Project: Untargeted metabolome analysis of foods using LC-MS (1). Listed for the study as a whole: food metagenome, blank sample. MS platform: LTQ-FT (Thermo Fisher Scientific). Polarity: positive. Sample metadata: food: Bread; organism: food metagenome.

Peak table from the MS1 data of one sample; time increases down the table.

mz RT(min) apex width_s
727.351 96.63 1.1e4 21
687.355 96.63 8.5e3 18
967.412 96.63 8.3e3 30
701.373 96.69 9.1e4 28
952.580 96.69 8.0e4 39
661.380 96.69 6.9e4 28
710.434 96.69 4.8e4 28
722.394 96.69 3.5e4 25
717.347 96.69 3.1e4 28
679.391 96.69 1.2e4 33
935.558 96.69 1.1e4 44
773.592 96.69 1.0e4 115
343.269 96.69 8.5e3 48
612.642 96.69 8.1e3 56
403.233 96.81 6.5e4 27
902.574 96.86 3.7e4 307
487.302 96.86 1.5e4 30
973.615 96.86 1.1e4 26
425.216 96.86 1.1e4 34
1094.847 96.86 1.0e4 67
434.275 96.86 9.2e3 27
738.360 96.86 9.1e3 25
587.343 96.86 9.0e3 19
522.349 96.86 8.6e3 66
908.554 96.92 8.3e4 41
622.379 96.92 2.0e4 26
345.282 96.92 1.6e4 384
891.526 96.92 1.5e4 37
677.021 96.92 8.4e3 83
670.567 96.92 8.0e3 117
303.253 96.99 2.6e4 29
572.489 96.99 2.4e4 307
597.528 96.99 2.3e4 26
888.649 96.99 1.3e4 132
964.821 96.99 1.2e4 93
686.591 96.99 8.4e3 82
1120.601 96.99 8.0e3 37
482.325 97.08 7.8e4 107
848.507 97.08 1.4e4 66
840.565 97.08 1.3e4 48
341.267 97.13 2.1e4 19
847.502 97.13 1.4e4 36
327.271 97.19 9.0e4 266
864.528 97.19 7.8e4 41
1015.862 97.19 1.9e4 174
653.530 97.19 1.1e4 144
586.506 97.19 9.1e3 156
988.639 97.19 9.0e3 51
733.501 97.25 1.1e4 62
639.559 97.31 1.0e4 75
796.585 97.31 9.0e3 253
610.417 97.35 4.3e4 31
878.548 97.35 9.3e3 28
625.523 97.35 8.7e3 127
655.549 97.35 8.1e3 116
601.357 97.40 7.1e4 31
561.364 97.40 6.3e4 31
483.328 97.40 2.1e4 92
617.332 97.40 1.5e4 40
820.501 97.47 7.1e4 44
305.247 97.47 1.5e4 21
803.471 97.47 1.3e4 40
770.564 97.47 8.0e3 48
804.480 97.55 1.6e4 28
810.597 97.61 8.2e3 43
506.254 97.66 1.0e5 24
489.227 97.66 9.4e4 24
573.297 97.66 7.5e4 24
534.287 97.66 2.9e4 24
559.280 97.66 2.5e4 24
590.312 97.66 1.8e4 24
994.475 97.66 1.7e4 15
600.307 97.66 1.2e4 28
576.295 97.66 1.2e4 24
273.242 97.66 9.5e3 28
724.490 97.66 8.0e3 36
722.445 97.72 2.3e4 23
776.474 97.79 5.8e4 40
727.484 97.79 4.1e4 22
662.400 97.79 3.2e4 25
812.510 97.79 1.9e4 12
685.479 97.79 1.7e4 22
759.443 97.79 1.1e4 30
804.493 97.79 8.7e3 16
671.459 97.86 7.2e4 25
622.380 97.86 7.1e4 25
627.334 97.86 2.9e4 25
587.343 97.86 2.4e4 31
605.354 97.86 1.6e4 28
710.465 97.86 1.5e4 25
636.396 97.86 1.3e4 28
760.453 97.86 1.1e4 75
702.562 97.86 8.0e3 84
561.194 97.93 1.1e4 46
775.529 97.93 9.1e3 56
967.417 97.93 9.0e3 65
1122.671 97.93 7.9e3 35
692.539 97.98 2.2e4 27
1100.685 97.98 1.6e4 48
750.203 97.98 1.4e4 46
